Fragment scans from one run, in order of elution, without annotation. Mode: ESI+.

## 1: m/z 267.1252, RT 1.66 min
86.099 [76];
95.083 [100];
159.112 [62];
163.111 [59];
185.075 [67];
209.119 [64];
210.116 [47];
237.055 [61];
250.098 [55];
264.076 [88]

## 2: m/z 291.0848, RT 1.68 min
86.099 [26];
110.069 [36];
123.042 [91];
139.036 [100];
151.038 [35];
165.050 [26];
206.132 [24];
247.104 [21];
257.188 [23];
289.078 [27]

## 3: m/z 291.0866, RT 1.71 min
123.046 [29];
125.061 [18];
139.040 [99];
161.052 [31];
165.058 [62];
181.048 [34];
199.107 [20];
251.144 [26];
279.058 [22];
291.089 [100]

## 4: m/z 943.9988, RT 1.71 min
284.015 [48];
330.963 [50];
359.154 [86];
362.905 [100];
467.980 [98];
475.013 [45];
553.976 [51];
578.204 [61];
610.118 [60];
758.129 [94]

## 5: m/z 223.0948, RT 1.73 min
125.092 [4];
196.129 [15];
223.098 [100]

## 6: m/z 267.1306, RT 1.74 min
123.117 [11];
167.101 [8];
203.155 [4];
205.083 [7];
227.083 [13];
232.137 [4];
249.153 [31];
250.100 [7];
265.154 [3];
267.131 [100]

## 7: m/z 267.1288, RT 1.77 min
106.042 [20];
120.079 [21];
121.040 [21];
121.091 [23];
167.075 [20];
188.066 [25];
249.110 [18];
249.156 [21];
265.155 [23];
267.128 [100]

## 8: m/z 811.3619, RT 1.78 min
239.118 [13];
263.112 [7];
267.109 [13];
298.143 [6];
413.185 [15];
508.249 [9];
536.258 [8];
554.279 [7];
665.272 [9];
811.359 [100]

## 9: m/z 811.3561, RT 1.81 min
171.075 [15];
355.029 [14];
368.146 [21];
391.946 [15];
413.175 [16];
466.187 [17];
536.253 [24];
735.175 [18];
793.316 [15];
811.365 [100]

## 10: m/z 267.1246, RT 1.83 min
84.041 [57];
109.061 [67];
109.100 [94];
115.035 [58];
166.079 [100];
215.182 [66];
230.134 [67];
239.091 [48];
250.117 [47];
265.252 [63]

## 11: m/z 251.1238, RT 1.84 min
99.047 [10];
166.087 [8];
173.138 [7];
178.062 [12];
190.991 [8];
197.132 [8];
227.018 [8];
245.110 [7];
251.127 [100]

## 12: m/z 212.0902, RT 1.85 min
105.034 [39];
123.041 [12];
131.086 [11];
158.970 [8];
163.082 [13];
165.057 [18];
167.073 [13];
177.089 [8];
195.103 [24];
212.088 [100]

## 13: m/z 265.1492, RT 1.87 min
104.054 [16];
120.082 [14];
121.079 [10];
137.063 [10];
158.099 [9];
191.110 [14];
195.139 [10];
208.112 [9];
236.117 [10];
265.149 [100]

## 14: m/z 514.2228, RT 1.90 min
84.042 [11];
110.072 [12];
148.059 [88];
183.112 [42];
199.070 [16];
217.082 [20];
235.092 [100];
239.116 [13];
326.138 [11];
337.101 [12]

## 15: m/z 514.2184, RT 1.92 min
130.047 [16];
148.060 [62];
183.111 [37];
217.076 [15];
235.091 [100];
236.095 [10];
239.115 [16];
267.108 [16];
298.136 [13];
455.188 [11]

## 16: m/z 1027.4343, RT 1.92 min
267.113 [6];
363.162 [7];
417.139 [6];
508.247 [23];
509.249 [7];
518.233 [11];
536.248 [20];
629.247 [6];
665.286 [13];
1027.431 [100]

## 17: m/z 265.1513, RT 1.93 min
95.081 [10];
99.078 [10];
120.082 [51];
132.102 [19];
139.068 [10];
156.072 [11];
201.121 [10];
205.090 [10];
235.120 [10];
265.155 [100]

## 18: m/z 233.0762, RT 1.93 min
142.062 [10];
156.081 [9];
159.112 [10];
163.104 [7];
179.110 [8];
186.092 [17];
187.134 [17];
205.099 [12];
221.055 [17];
233.075 [100]

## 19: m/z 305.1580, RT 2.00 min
112.085 [6];
137.060 [29];
138.062 [6];
164.986 [7];
188.064 [11];
205.111 [7];
210.061 [5];
303.089 [7];
303.141 [7];
305.159 [100]

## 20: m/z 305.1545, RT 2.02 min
137.057 [16];
138.062 [14];
152.039 [6];
157.085 [7];
159.116 [8];
167.108 [8];
188.070 [7];
285.108 [6];
289.138 [6];
305.154 [100]

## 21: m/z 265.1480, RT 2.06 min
121.063 [35];
130.044 [31];
131.116 [31];
175.076 [56];
187.106 [26];
211.110 [40];
217.119 [30];
218.066 [38];
233.002 [26];
247.127 [100]

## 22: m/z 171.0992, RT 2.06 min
97.030 [15];
155.070 [15];
171.101 [100]

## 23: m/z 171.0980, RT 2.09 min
131.971 [2];
135.079 [4];
143.104 [4];
153.087 [7];
169.062 [6];
171.096 [100]

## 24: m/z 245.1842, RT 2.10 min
85.030 [8];
86.094 [30];
132.028 [11];
205.142 [9];
206.075 [8];
209.113 [8];
209.155 [10];
227.095 [10];
235.048 [7];
245.182 [100]

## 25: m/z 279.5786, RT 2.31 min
111.077 [59];
120.079 [96];
136.077 [58];
186.129 [72];
193.126 [54];
210.104 [53];
219.103 [72];
261.157 [68];
263.090 [100];
271.135 [69]

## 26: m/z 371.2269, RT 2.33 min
129.107 [19];
156.072 [19];
176.091 [18];
177.109 [19];
203.151 [16];
258.102 [17];
276.134 [17];
309.136 [16];
325.213 [21];
371.230 [100]

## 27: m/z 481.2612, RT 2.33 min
120.079 [7];
176.074 [9];
185.081 [8];
225.144 [8];
241.141 [14];
251.124 [14];
257.135 [8];
315.115 [7];
479.239 [11];
481.262 [100]

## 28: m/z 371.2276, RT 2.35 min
89.057 [25];
133.086 [52];
137.061 [17];
177.110 [34];
185.130 [17];
196.112 [18];
221.141 [23];
277.186 [18];
308.184 [16];
371.223 [100]

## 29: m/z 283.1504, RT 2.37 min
95.049 [6];
120.076 [6];
175.110 [8];
185.099 [9];
185.121 [7];
185.150 [7];
225.221 [6];
265.144 [28];
281.136 [20];
283.149 [100]

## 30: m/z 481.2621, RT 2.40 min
95.053 [3];
164.138 [4];
251.123 [7];
271.151 [4];
281.137 [5];
285.108 [4];
295.119 [6];
297.111 [4];
315.117 [5];
481.258 [100]

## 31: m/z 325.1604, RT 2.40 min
102.055 [16];
166.084 [12];
191.150 [17];
211.069 [12];
251.067 [15];
277.051 [13];
277.150 [13];
307.159 [23];
323.152 [70];
325.160 [100]

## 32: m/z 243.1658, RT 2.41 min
95.058 [56];
127.039 [40];
144.101 [100];
165.087 [39];
207.107 [37];
207.140 [91];
208.144 [50];
224.128 [43];
225.149 [55];
241.214 [36]

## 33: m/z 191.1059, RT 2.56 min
103.054 [14];
131.048 [75];
145.085 [33];
149.059 [67];
161.058 [16];
163.075 [18];
173.096 [55];
173.134 [34];
174.098 [17];
191.109 [100]

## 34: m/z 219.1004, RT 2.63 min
132.099 [6];
159.081 [8];
174.061 [6];
186.071 [5];
186.087 [5];
189.083 [8];
191.104 [6];
201.098 [5];
202.094 [6];
219.103 [100]

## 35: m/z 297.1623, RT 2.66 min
130.053 [8];
133.095 [9];
211.076 [21];
233.077 [17];
236.081 [10];
237.095 [16];
252.203 [10];
257.245 [13];
279.136 [30];
297.166 [100]

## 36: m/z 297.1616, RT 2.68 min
156.073 [17];
195.075 [19];
211.074 [27];
241.091 [17];
254.171 [19];
279.095 [21];
279.138 [34];
280.149 [21];
295.144 [35];
297.165 [100]

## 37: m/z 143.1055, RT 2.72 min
97.100 [40];
107.084 [7];
116.983 [6];
125.094 [100];
143.104 [94]

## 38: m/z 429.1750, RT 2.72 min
133.046 [9];
158.076 [11];
179.052 [10];
181.085 [28];
189.090 [11];
201.089 [13];
219.101 [14];
233.115 [31];
251.127 [100];
252.135 [16]

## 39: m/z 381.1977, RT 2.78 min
143.002 [19];
166.088 [15];
172.096 [15];
215.136 [33];
221.126 [17];
233.122 [17];
333.128 [18];
363.156 [35];
379.167 [35];
381.198 [100]

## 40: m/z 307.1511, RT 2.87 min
121.102 [6];
123.075 [11];
161.063 [6];
166.089 [8];
167.072 [6];
189.005 [7];
263.125 [6];
271.157 [6];
289.154 [10];
307.149 [100]

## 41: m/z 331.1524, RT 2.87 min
165.127 [55];
189.090 [34];
209.115 [55];
253.125 [51];
285.112 [55];
287.128 [49];
295.185 [45];
296.185 [41];
313.143 [100];
331.148 [57]

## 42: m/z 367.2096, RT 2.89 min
173.128 [18];
219.133 [5];
236.142 [14];
247.171 [5];
289.183 [7];
347.193 [10];
349.183 [5];
365.141 [7];
365.198 [15];
367.209 [100]

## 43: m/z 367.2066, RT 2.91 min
156.078 [9];
182.082 [9];
201.119 [17];
236.141 [12];
249.142 [10];
332.198 [10];
347.186 [14];
365.155 [11];
365.202 [35];
367.212 [100]

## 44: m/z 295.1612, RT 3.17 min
125.095 [11];
181.084 [18];
201.107 [11];
233.091 [11];
237.086 [17];
277.168 [28];
293.098 [14];
293.144 [11];
293.181 [22];
295.163 [100]

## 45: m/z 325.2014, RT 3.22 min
94.072 [12];
109.101 [16];
181.048 [30];
199.066 [14];
205.119 [10];
291.195 [12];
309.178 [10];
323.143 [21];
323.179 [28];
325.197 [100]

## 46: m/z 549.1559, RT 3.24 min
181.051 [6];
182.051 [5];
233.076 [11];
247.149 [5];
323.184 [5];
337.104 [20];
337.158 [6];
338.110 [6];
338.204 [6];
549.156 [100]

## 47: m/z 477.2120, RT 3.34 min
151.036 [51];
183.076 [19];
233.077 [29];
265.135 [30];
267.116 [33];
267.155 [23];
279.134 [97];
297.149 [100];
298.153 [33];
313.088 [25]

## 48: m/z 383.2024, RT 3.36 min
139.109 [13];
157.109 [13];
184.075 [17];
195.102 [14];
201.126 [15];
233.152 [15];
323.183 [13];
340.175 [13];
365.195 [19];
381.223 [100]

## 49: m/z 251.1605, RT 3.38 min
97.097 [7];
117.069 [9];
149.093 [7];
173.127 [7];
186.101 [7];
189.139 [12];
215.138 [8];
233.150 [13];
234.155 [9];
251.162 [100]

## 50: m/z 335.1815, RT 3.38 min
154.048 [11];
169.122 [10];
176.072 [10];
219.109 [11];
250.186 [9];
267.055 [8];
290.148 [9];
313.164 [9];
318.217 [9];
335.180 [100]

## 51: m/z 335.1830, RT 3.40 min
98.982 [7];
105.068 [7];
133.100 [7];
176.085 [7];
240.097 [7];
317.166 [8];
317.199 [7];
328.697 [11];
333.173 [12];
335.180 [100]

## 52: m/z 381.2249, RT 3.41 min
169.099 [10];
207.092 [13];
209.115 [10];
236.196 [9];
238.109 [8];
265.145 [11];
357.213 [8];
379.165 [15];
379.219 [20];
381.222 [100]

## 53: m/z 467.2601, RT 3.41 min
99.045 [17];
165.081 [27];
167.067 [15];
261.160 [17];
349.213 [16];
407.197 [14];
447.247 [31];
451.253 [20];
465.244 [90];
467.258 [100]

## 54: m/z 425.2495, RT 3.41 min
127.081 [55];
167.112 [46];
183.065 [54];
209.067 [47];
219.134 [61];
261.153 [82];
283.155 [71];
368.213 [42];
423.197 [100];
423.231 [54]

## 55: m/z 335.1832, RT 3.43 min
114.094 [6];
139.073 [6];
168.076 [7];
169.117 [6];
181.049 [8];
199.150 [6];
219.138 [6];
305.133 [7];
333.165 [10];
335.179 [100]

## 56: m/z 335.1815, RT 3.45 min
167.073 [8];
181.047 [15];
222.071 [9];
224.027 [7];
289.129 [7];
299.202 [9];
317.140 [9];
317.176 [11];
333.163 [15];
335.180 [100]

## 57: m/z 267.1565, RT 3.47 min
101.061 [13];
121.063 [19];
127.075 [14];
129.066 [21];
183.134 [24];
191.099 [14];
204.147 [22];
249.111 [19];
249.139 [46];
267.153 [100]

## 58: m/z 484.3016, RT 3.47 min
181.116 [12];
199.102 [11];
241.163 [12];
267.165 [12];
280.151 [11];
303.092 [14];
324.207 [13];
423.283 [13];
482.283 [18];
484.303 [100]

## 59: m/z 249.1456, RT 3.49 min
125.086 [7];
159.077 [8];
166.077 [6];
187.156 [3];
193.049 [11];
249.148 [100]

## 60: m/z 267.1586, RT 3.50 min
109.102 [9];
177.090 [7];
204.181 [7];
207.172 [8];
213.133 [10];
242.076 [10];
249.139 [9];
251.057 [7];
254.222 [11];
267.161 [100]

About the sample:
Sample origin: Homo sapiens
Mass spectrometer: maXis
Preparation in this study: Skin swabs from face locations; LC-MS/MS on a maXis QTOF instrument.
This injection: material: facial skin swab; treatment: Colgate facial cleanser; time: day 1, 4 hours after first use
Study: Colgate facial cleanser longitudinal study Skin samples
